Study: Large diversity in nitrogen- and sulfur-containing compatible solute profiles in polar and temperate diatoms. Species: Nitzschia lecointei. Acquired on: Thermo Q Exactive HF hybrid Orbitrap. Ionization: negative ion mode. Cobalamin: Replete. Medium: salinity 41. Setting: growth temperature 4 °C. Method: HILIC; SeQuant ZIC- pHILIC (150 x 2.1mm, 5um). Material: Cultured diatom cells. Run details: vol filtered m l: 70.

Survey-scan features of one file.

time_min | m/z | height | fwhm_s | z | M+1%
13.35 | 171.991 | 1.4e6 | 12 | - | -
13.36 | 302.147 | 5.6e6 | 13 | 1 | 15
13.41 | 259.142 | 1.0e6 | 13 | 1 | 15
13.45 | 60.983 | 1.2e6 | 6 | - | -
13.53 | 149.008 | 1.6e6 | 7 | - | -
13.54 | 109.040 | 2.2e6 | 4 | - | -
13.54 | 83.024 | 1.7e6 | 4 | - | -
13.54 | 148.051 | 7.3e5 | 10 | - | -
13.57 | 116.927 | 9.3e5 | 12 | - | -
13.61 | 106.040 | 1.1e7 | 10 | 1 | 5
13.61 | 107.035 | 3.7e6 | 4 | - | -
13.61 | 132.056 | 2.0e6 | 7 | - | -
13.61 | 91.029 | 1.7e6 | 4 | - | -
13.61 | 145.051 | 1.3e6 | 7 | - | -
13.61 | 60.983 | 1.2e6 | 9 | - | -
13.61 | 65.013 | 1.0e6 | 7 | - | -
13.61 | 130.040 | 9.4e5 | 7 | - | -
13.61 | 120.056 | 9.0e5 | 7 | - | -
13.61 | 105.045 | 9.0e5 | 4 | - | -
13.61 | 131.035 | 9.0e5 | 7 | - | -
13.61 | 92.024 | 8.6e5 | 7 | - | -
13.61 | 118.040 | 8.2e5 | 5 | - | -
13.61 | 68.013 | 7.7e5 | 13 | - | -
13.61 | 157.051 | 7.6e5 | 4 | - | -
13.61 | 121.051 | 7.6e5 | 7 | - | -
13.65 | 140.976 | 8.1e6 | 8 | - | -
13.65 | 95.983 | 4.4e6 | 8 | - | -
13.67 | 287.148 | 1.7e6 | 7 | - | -
13.68 | 60.984 | 1.3e6 | 13 | - | -
13.72 | 60.992 | 7.2e8 | 696 | 1 | 0
13.73 | 96.941 | 1.2e6 | 4 | - | -
13.75 | 96.976 | 1.7e6 | 3 | - | -
13.76 | 292.895 | 1.4e6 | 12 | - | -
13.78 | 96.941 | 2.1e6 | 14 | - | -
13.79 | 176.916 | 2.8e6 | 18 | - | -
13.81 | 194.927 | 2.7e8 | 17 | 1 | 0
13.81 | 195.927 | 4.3e6 | 15 | - | -
13.81 | 330.842 | 2.1e6 | 19 | - | -
13.81 | 581.050 | 8.4e5 | 11 | - | -
13.82 | 97.963 | 2.8e6 | 16 | - | -
13.82 | 174.937 | 1.1e6 | 40 | - | -
13.82 | 100.959 | 7.9e5 | 11 | - | -
13.84 | 96.959 | 1.6e9 | 19 | 1 | 0
13.84 | 97.958 | 1.3e7 | 19 | - | -
13.84 | 79.956 | 6.9e6 | 18 | - | -
13.84 | 61.001 | 1.5e6 | 8 | - | -
13.84 | 483.083 | 1.1e6 | 16 | - | -
13.84 | 176.997 | 9.6e5 | 13 | - | -
13.85 | 196.923 | 2.3e7 | 18 | - | -
13.85 | 196.931 | 4.6e6 | 16 | - | -
13.85 | 97.205 | 1.9e6 | 7 | - | -
13.85 | 96.714 | 1.8e6 | 7 | - | -
13.85 | 81.952 | 8.0e5 | 13 | - | -
13.85 | 60.869 | 7.6e5 | 18 | - | -
13.87 | 216.909 | 3.8e6 | 26 | - | -
13.87 | 88.987 | 1.2e6 | 6 | - | -
13.93 | 60.983 | 1.4e6 | 20 | - | -
13.95 | 131.035 | 8.1e5 | 7 | - | -
13.96 | 61.995 | 1.1e7 | 696 | - | -
13.98 | 96.714 | 1.1e6 | 7 | - | -
13.98 | 61.115 | 9.8e5 | 6 | - | -
13.98 | 60.869 | 8.8e5 | 8 | - | -
14.01 | 61.000 | 1.3e6 | 11 | - | -
14.03 | 88.987 | 4.2e6 | 9 | - | -
14.06 | 118.941 | 1.2e6 | 16 | - | -
14.07 | 152.917 | 7.6e5 | 25 | - | -
14.11 | 65.013 | 1.8e6 | 7 | - | -
14.11 | 60.983 | 1.4e6 | 10 | - | -
14.11 | 66.009 | 9.3e5 | 7 | - | -
14.11 | 81.045 | 7.4e5 | 11 | - | -
14.11 | 107.024 | 7.3e5 | 9 | - | -
14.15 | 88.987 | 5.5e6 | 14 | 1 | 3
14.15 | 109.040 | 3.0e6 | 9 | - | -
14.15 | 83.024 | 3.0e6 | 8 | - | -
14.15 | 91.029 | 1.9e6 | 10 | - | -
14.15 | 145.051 | 1.4e6 | 8 | - | -
14.15 | 92.024 | 1.1e6 | 11 | - | -
14.15 | 68.013 | 1.0e6 | 8 | - | -
14.15 | 148.051 | 9.2e5 | 8 | - | -
14.15 | 131.035 | 8.5e5 | 9 | - | -
14.15 | 136.051 | 8.4e5 | 10 | - | -
14.15 | 60.869 | 8.1e5 | 6 | - | -
14.15 | 134.035 | 8.0e5 | 10 | - | -
14.15 | 122.035 | 8.0e5 | 5 | - | -
14.15 | 82.029 | 7.5e5 | 11 | - | -
14.15 | 82.040 | 7.3e5 | 7 | - | -
14.17 | 60.983 | 1.2e6 | 6 | - | -
14.22 | 165.040 | 1.1e6 | 46 | - | -
14.25 | 111.008 | 1.8e6 | 5 | - | -
14.30 | 65.013 | 9.6e5 | 5 | - | -
14.30 | 209.030 | 8.7e5 | 47 | - | -
14.31 | 191.019 | 1.9e7 | 17 | 1 | 7
14.31 | 106.040 | 1.2e7 | 7 | - | -
14.31 | 107.035 | 3.6e6 | 8 | 1 | 5
14.31 | 109.040 | 2.0e6 | 15 | - | -
14.31 | 132.056 | 1.9e6 | 8 | - | -
14.31 | 145.051 | 1.6e6 | 4 | - | -
14.31 | 131.035 | 1.1e6 | 4 | - | -
14.31 | 130.040 | 1.0e6 | 7 | - | -
14.31 | 118.040 | 1.0e6 | 4 | - | -
14.31 | 121.051 | 1.0e6 | 7 | - | -
14.31 | 105.045 | 9.8e5 | 6 | - | -
14.31 | 120.056 | 9.6e5 | 7 | - | -
14.31 | 163.062 | 9.5e5 | 7 | - | -
14.31 | 171.067 | 9.5e5 | 7 | - | -
14.31 | 92.024 | 8.7e5 | 4 | - | -
14.31 | 157.051 | 8.5e5 | 7 | - | -
14.31 | 90.009 | 7.6e5 | 6 | - | -
14.31 | 122.035 | 7.6e5 | 7 | - | -
14.33 | 111.008 | 1.9e6 | 6 | - | -
14.36 | 60.983 | 1.3e6 | 16 | - | -
14.53 | 61.001 | 1.3e6 | 35 | - | -
14.57 | 194.927 | 3.1e6 | 4 | - | -
14.62 | 60.983 | 1.1e6 | 7 | - | -
14.66 | 65.013 | 9.3e5 | 5 | - | -
14.75 | 60.983 | 1.1e6 | 13 | - | -
14.77 | 116.928 | 1.3e6 | 33 | - | -
14.83 | 214.071 | 1.7e6 | 694 | - | -
14.85 | 116.928 | 1.4e6 | 28 | - | -
14.88 | 90.970 | 1.4e6 | 48 | - | -
14.90 | 60.983 | 1.3e6 | 4 | - | -
14.92 | 106.040 | 8.7e6 | 26 | - | -
14.92 | 145.051 | 1.1e6 | 24 | - | -
15.01 | 90.009 | 7.4e5 | 7 | - | -
15.05 | 61.001 | 1.2e6 | 24 | - | -
15.08 | 94.980 | 2.7e6 | 12 | - | -
15.11 | 60.983 | 1.1e6 | 11 | - | -
15.16 | 109.040 | 2.0e6 | 19 | - | -
15.16 | 136.051 | 7.4e5 | 19 | - | -
15.19 | 90.970 | 1.6e6 | 18 | - | -
15.23 | 107.035 | 2.7e6 | 22 | - | -
15.23 | 194.927 | 1.4e6 | 6 | - | -
15.23 | 131.035 | 7.9e5 | 14 | - | -
15.23 | 121.051 | 7.5e5 | 20 | - | -
15.23 | 148.051 | 7.5e5 | 20 | - | -
15.23 | 60.869 | 7.3e5 | 9 | - | -
15.25 | 132.056 | 1.9e6 | 20 | - | -
15.25 | 90.970 | 1.6e6 | 11 | - | -
15.25 | 134.035 | 8.1e5 | 19 | - | -
15.25 | 120.056 | 7.6e5 | 9 | - | -
15.27 | 586.308 | 1.1e6 | 24 | 1 | 28
15.30 | 94.980 | 2.5e6 | 21 | - | -
15.30 | 60.983 | 1.3e6 | 11 | - | -
15.38 | 96.959 | 4.4e7 | 4 | - | -
15.38 | 194.927 | 1.1e7 | 3 | - | -
15.38 | 98.955 | 1.8e6 | 4 | - | -
15.38 | 216.909 | 8.5e5 | 4 | - | -
15.44 | 83.024 | 3.0e6 | 4 | - | -
15.44 | 109.040 | 2.9e6 | 7 | - | -
15.44 | 145.051 | 1.2e6 | 7 | - | -
15.44 | 65.013 | 1.1e6 | 4 | - | -
15.44 | 68.013 | 1.1e6 | 6 | - | -
15.44 | 92.024 | 1.0e6 | 5 | - | -
15.44 | 148.051 | 9.1e5 | 7 | - | -
15.44 | 136.051 | 9.0e5 | 5 | - | -
15.44 | 82.029 | 8.9e5 | 4 | - | -
15.47 | 60.983 | 1.2e6 | 10 | - | -
15.53 | 60.983 | 1.1e6 | 5 | - | -
15.55 | 62.996 | 7.7e6 | 695 | - | -
15.60 | 145.051 | 9.8e5 | 10 | - | -
15.61 | 61.001 | 9.6e5 | 16 | - | -
15.68 | 61.001 | 1.2e6 | 39 | - | -
15.71 | 165.019 | 8.5e5 | 11 | - | -
15.72 | 209.009 | 2.0e6 | 9 | 1 | 9
15.75 | 90.970 | 1.5e6 | 9 | - | -
15.79 | 60.869 | 7.4e5 | 9 | - | -
15.80 | 94.979 | 2.4e6 | 53 | - | -
15.80 | 60.984 | 1.1e6 | 9 | - | -
15.85 | 60.983 | 1.1e6 | 19 | - | -
15.94 | 90.970 | 1.6e6 | 10 | - | -
15.94 | 61.001 | 9.0e5 | 7 | - | -
15.96 | 60.983 | 1.3e6 | 8 | - | -
15.99 | 106.040 | 9.4e6 | 19 | 1 | 6
15.99 | 109.040 | 2.8e6 | 7 | - | -
15.99 | 107.035 | 2.5e6 | 15 | - | -
15.99 | 65.013 | 1.8e6 | 4 | - | -
15.99 | 61.000 | 1.3e6 | 59 | - | -
15.99 | 92.024 | 1.2e6 | 4 | - | -
15.99 | 122.035 | 7.4e5 | 7 | - | -
15.99 | 82.029 | 7.3e5 | 10 | - | -
15.99 | 66.009 | 7.2e5 | 3 | - | -
16.12 | 90.970 | 1.6e6 | 6 | - | -
16.18 | 60.869 | 7.3e5 | 10 | - | -
16.23 | 60.983 | 1.3e6 | 18 | - | -
16.37 | 60.983 | 1.1e6 | 11 | - | -
16.37 | 61.115 | 7.7e5 | 33 | - | -
16.43 | 61.001 | 1.1e6 | 9 | - | -
16.45 | 106.040 | 9.5e6 | 9 | - | -
16.45 | 107.035 | 3.2e6 | 7 | - | -
16.45 | 109.040 | 2.2e6 | 7 | - | -
16.45 | 83.024 | 1.8e6 | 6 | - | -
16.45 | 91.029 | 1.4e6 | 9 | - | -
16.45 | 65.013 | 1.1e6 | 4 | - | -
16.45 | 148.051 | 8.6e5 | 6 | - | -
16.45 | 68.013 | 8.5e5 | 4 | - | -
16.45 | 121.051 | 8.4e5 | 9 | - | -
16.45 | 136.051 | 7.9e5 | 7 | - | -
16.45 | 122.035 | 7.5e5 | 3 | - | -
16.45 | 92.024 | 7.4e5 | 5 | - | -
16.47 | 145.051 | 1.5e6 | 6 | - | -
16.47 | 131.035 | 1.2e6 | 6 | - | -
16.47 | 120.056 | 9.8e5 | 6 | - | -
16.47 | 130.040 | 8.7e5 | 7 | - | -
16.47 | 118.040 | 8.4e5 | 9 | - | -
16.47 | 157.051 | 8.3e5 | 7 | - | -
16.53 | 90.970 | 1.9e6 | 27 | - | -
16.54 | 60.983 | 1.1e6 | 10 | - | -
16.56 | 60.983 | 1.2e6 | 20 | - | -
16.61 | 106.040 | 9.9e6 | 14 | - | -
16.61 | 107.035 | 3.6e6 | 9 | 1 | 5
16.61 | 91.029 | 1.8e6 | 14 | - | -
16.61 | 92.024 | 9.7e5 | 9 | - | -
16.61 | 134.035 | 8.5e5 | 9 | - | -
16.61 | 163.062 | 7.9e5 | 9 | - | -
16.61 | 159.067 | 7.8e5 | 4 | - | -
16.62 | 94.980 | 2.4e6 | 20 | - | -
16.65 | 83.024 | 2.1e6 | 8 | - | -
16.67 | 90.970 | 1.9e6 | 15 | - | -
16.67 | 136.051 | 8.7e5 | 9 | - | -
16.73 | 135.944 | 7.3e5 | 88 | - | -
16.78 | 120.056 | 8.7e5 | 8 | - | -
16.78 | 105.045 | 8.7e5 | 4 | - | -
16.81 | 60.869 | 7.3e5 | 7 | - | -
16.83 | 90.970 | 1.8e6 | 8 | - | -
16.84 | 65.013 | 1.9e6 | 4 | - | -
16.84 | 66.009 | 7.6e5 | 7 | - | -
16.86 | 60.983 | 1.2e6 | 21 | - | -
16.96 | 61.000 | 1.2e6 | 10 | - | -
16.97 | 90.970 | 1.9e6 | 12 | - | -
16.99 | 65.013 | 1.3e6 | 6 | - | -
17.17 | 90.970 | 1.8e6 | 10 | - | -
17.20 | 94.980 | 2.1e6 | 33 | - | -
17.39 | 60.008 | 1.9e6 | 577 | - | -
17.39 | 145.051 | 1.7e6 | 8 | - | -
17.39 | 122.035 | 9.7e5 | 7 | - | -
17.43 | 90.970 | 1.8e6 | 4 | - | -
17.44 | 106.040 | 8.6e6 | 12 | 1 | 5
17.44 | 107.035 | 3.1e6 | 12 | 1 | 6
17.44 | 109.040 | 3.0e6 | 12 | 1 | 5
17.44 | 83.024 | 2.8e6 | 8 | - | -
17.44 | 91.029 | 1.6e6 | 12 | - | -
17.44 | 65.013 | 1.3e6 | 8 | - | -
17.44 | 68.013 | 1.1e6 | 8 | - | -
17.44 | 92.024 | 1.1e6 | 8 | - | -
17.44 | 136.051 | 1.0e6 | 11 | - | -
17.44 | 148.051 | 8.5e5 | 11 | - | -
17.44 | 82.029 | 8.1e5 | 8 | - | -
17.44 | 134.035 | 7.5e5 | 8 | - | -
17.48 | 60.983 | 1.2e6 | 17 | - | -
17.62 | 96.959 | 3.1e6 | 26 | - | -
17.62 | 61.001 | 1.1e6 | 12 | - | -
17.62 | 118.040 | 1.1e6 | 7 | - | -
17.62 | 121.051 | 9.4e5 | 6 | - | -
17.62 | 131.035 | 9.2e5 | 7 | - | -
17.62 | 120.056 | 8.7e5 | 6 | - | -
17.75 | 60.982 | 9.8e5 | 9 | - | -
17.76 | 136.051 | 7.5e5 | 8 | - | -
17.78 | 107.035 | 3.2e6 | 8 | - | -
17.78 | 120.056 | 7.8e5 | 17 | - | -
17.79 | 96.959 | 2.8e6 | 19 | - | -
17.79 | 90.970 | 2.1e6 | 26 | - | -
17.79 | 94.979 | 2.0e6 | 17 | - | -
17.83 | 60.983 | 1.2e6 | 17 | - | -
17.83 | 65.013 | 9.2e5 | 4 | - | -
17.92 | 60.983 | 1.1e6 | 9 | - | -
17.97 | 132.056 | 1.7e6 | 34 | - | -
17.97 | 65.013 | 1.4e6 | 4 | - | -
18.01 | 94.980 | 2.0e6 | 52 | - | -
18.11 | 60.983 | 1.1e6 | 21 | - | -
18.14 | 68.013 | 1.2e6 | 6 | - | -
18.14 | 66.009 | 8.8e5 | 4 | - | -
18.19 | 90.970 | 2.1e6 | 36 | - | -
18.24 | 106.040 | 9.2e6 | 16 | - | -
18.24 | 107.035 | 3.1e6 | 6 | 1 | 4
18.24 | 122.035 | 9.9e5 | 5 | - | -
18.24 | 134.035 | 9.4e5 | 5 | - | -
18.41 | 96.959 | 2.4e6 | 18 | - | -
18.44 | 61.000 | 1.3e6 | 20 | - | -
18.52 | 106.040 | 1.1e7 | 8 | - | -
18.52 | 131.035 | 1.3e6 | 8 | - | -
18.52 | 118.040 | 1.0e6 | 8 | - | -
18.52 | 130.040 | 8.9e5 | 8 | - | -
18.52 | 171.067 | 7.5e5 | 8 | - | -
18.53 | 60.982 | 1.0e6 | 5 | - | -
18.55 | 107.035 | 3.6e6 | 8 | - | -
18.55 | 109.040 | 3.5e6 | 8 | 1 | 6
18.55 | 83.024 | 3.0e6 | 7 | - | -
18.55 | 132.056 | 2.1e6 | 9 | 1 | 11
18.55 | 145.051 | 1.7e6 | 8 | - | -
18.55 | 65.013 | 1.6e6 | 6 | - | -
18.55 | 68.013 | 1.5e6 | 6 | - | -
18.55 | 136.051 | 1.3e6 | 7 | - | -
18.55 | 148.051 | 1.3e6 | 8 | - | -
18.55 | 82.029 | 1.1e6 | 7 | - | -
18.55 | 120.056 | 1.1e6 | 8 | - | -
18.55 | 122.035 | 1.0e6 | 8 | - | -
18.55 | 163.062 | 9.6e5 | 8 | - | -
18.55 | 66.009 | 8.3e5 | 7 | - | -
18.55 | 107.024 | 7.6e5 | 8 | - | -
18.55 | 157.051 | 7.4e5 | 8 | - | -
18.56 | 60.983 | 1.2e6 | 16 | - | -
18.60 | 61.001 | 1.3e6 | 25 | - | -
18.64 | 173.104 | 4.7e6 | 32 | 1 | 8
18.64 | 131.082 | 1.4e6 | 26 | - | -
18.75 | 83.024 | 3.2e6 | 4 | - | -
18.75 | 65.013 | 1.5e6 | 4 | - | -
18.75 | 68.013 | 1.1e6 | 4 | - | -
18.75 | 66.009 | 8.1e5 | 6 | - | -
18.82 | 90.970 | 2.1e6 | 16 | - | -
18.82 | 60.983 | 1.2e6 | 13 | - | -
18.84 | 94.979 | 1.9e6 | 18 | - | -
18.93 | 60.983 | 1.1e6 | 7 | - | -
19.02 | 90.970 | 2.4e6 | 11 | - | -
19.04 | 61.001 | 1.0e6 | 6 | - | -
19.07 | 90.970 | 2.2e6 | 6 | - | -
19.08 | 60.984 | 8.6e5 | 7 | - | -
19.10 | 60.983 | 9.4e5 | 4 | - | -
19.12 | 61.001 | 1.3e6 | 13 | - | -
19.19 | 90.970 | 2.2e6 | 9 | - | -
19.27 | 83.024 | 2.9e6 | 7 | - | -
19.27 | 65.013 | 1.6e6 | 6 | - | -
19.27 | 68.013 | 1.3e6 | 7 | - | -
19.27 | 60.983 | 1.1e6 | 5 | - | -
19.27 | 66.009 | 8.2e5 | 7 | - | -
19.30 | 145.051 | 1.3e6 | 7 | - | -
19.30 | 121.051 | 1.0e6 | 9 | - | -
19.36 | 60.983 | 1.1e6 | 7 | - | -
19.40 | 96.959 | 2.0e6 | 129 | - | -
19.43 | 61.001 | 9.7e5 | 8 | - | -
19.46 | 83.024 | 3.3e6 | 7 | - | -
19.46 | 109.040 | 3.2e6 | 8 | - | -
19.46 | 65.013 | 1.8e6 | 7 | - | -
19.46 | 136.051 | 1.3e6 | 7 | - | -
19.46 | 122.035 | 1.2e6 | 7 | - | -
19.46 | 92.024 | 1.1e6 | 7 | - | -
19.46 | 66.009 | 9.8e5 | 5 | - | -
19.55 | 90.970 | 2.3e6 | 18 | - | -
19.60 | 60.983 | 1.1e6 | 14 | - | -
19.79 | 60.983 | 1.1e6 | 7 | - | -
19.88 | 60.983 | 1.1e6 | 9 | - | -
19.91 | 61.001 | 1.3e6 | 45 | - | -
19.95 | 65.013 | 1.8e6 | 5 | - | -
19.95 | 68.013 | 1.2e6 | 31 | - | -
20.02 | 60.983 | 1.0e6 | 10 | - | -
20.09 | 60.869 | 7.7e5 | 8 | - | -
20.12 | 60.008 | 1.5e6 | 90 | 1 | 9
20.14 | 60.869 | 8.0e5 | 13 | - | -
20.15 | 61.115 | 8.6e5 | 34 | - | -
20.23 | 132.056 | 1.7e6 | 18 | 1 | 9
20.25 | 60.983 | 1.2e6 | 13 | - | -
20.31 | 94.979 | 1.8e6 | 74 | - | -
20.36 | 60.983 | 1.2e6 | 8 | - | -
20.39 | 109.040 | 3.8e6 | 9 | - | -
20.41 | 106.040 | 9.7e6 | 31 | 1 | 6
20.41 | 83.024 | 3.4e6 | 12 | - | -
20.41 | 107.035 | 3.3e6 | 24 | 1 | 4
20.41 | 132.056 | 2.0e6 | 9 | - | -
20.41 | 163.062 | 1.0e6 | 29 | - | -
20.41 | 61.001 | 1.0e6 | 5 | - | -
20.41 | 107.024 | 8.4e5 | 10 | - | -
20.41 | 150.066 | 7.9e5 | 11 | - | -
20.44 | 109.040 | 3.2e6 | 15 | - | -
20.53 | 61.000 | 1.2e6 | 18 | - | -
20.63 | 90.970 | 2.5e6 | 67 | - | -
20.66 | 61.001 | 1.2e6 | 9 | - | -
20.69 | 60.983 | 1.1e6 | 8 | - | -
20.72 | 329.206 | 1.2e6 | 60 | - | -
20.74 | 109.040 | 2.7e6 | 8 | - | -
20.74 | 222.915 | 7.5e5 | 134 | - | -
20.82 | 107.035 | 3.5e6 | 17 | - | -
20.82 | 60.983 | 9.7e5 | 8 | - | -
20.85 | 61.001 | 1.2e6 | 14 | - | -
20.88 | 156.942 | 9.0e5 | 158 | - | -
20.91 | 90.970 | 2.5e6 | 33 | - | -
21.02 | 132.056 | 2.0e6 | 58 | 1 | 11
21.02 | 94.979 | 1.5e6 | 4 | - | -
21.07 | 107.036 | 2.9e6 | 5 | - | -
21.07 | 60.983 | 1.2e6 | 24 | - | -
21.09 | 83.024 | 3.4e6 | 6 | - | -
21.09 | 109.040 | 3.3e6 | 25 | - | -
21.09 | 68.013 | 1.8e6 | 7 | - | -
21.09 | 145.051 | 1.3e6 | 34 | - | -
21.09 | 81.045 | 8.2e5 | 44 | - | -
21.10 | 94.979 | 1.5e6 | 4 | - | -
21.13 | 60.869 | 8.4e5 | 10 | - | -
21.21 | 60.983 | 1.2e6 | 19 | - | -
21.29 | 131.035 | 8.4e5 | 5 | - | -
21.41 | 61.115 | 8.5e5 | 10 | - | -
21.42 | 90.970 | 2.0e6 | 8 | - | -
21.44 | 61.001 | 1.1e6 | 19 | - | -
21.47 | 60.983 | 9.5e5 | 6 | - | -
21.52 | 148.051 | 1.1e6 | 44 | - | -
21.52 | 105.045 | 1.0e6 | 7 | - | -
21.53 | 95.024 | 2.2e6 | 6 | - | -
21.53 | 113.035 | 1.3e6 | 6 | - | -
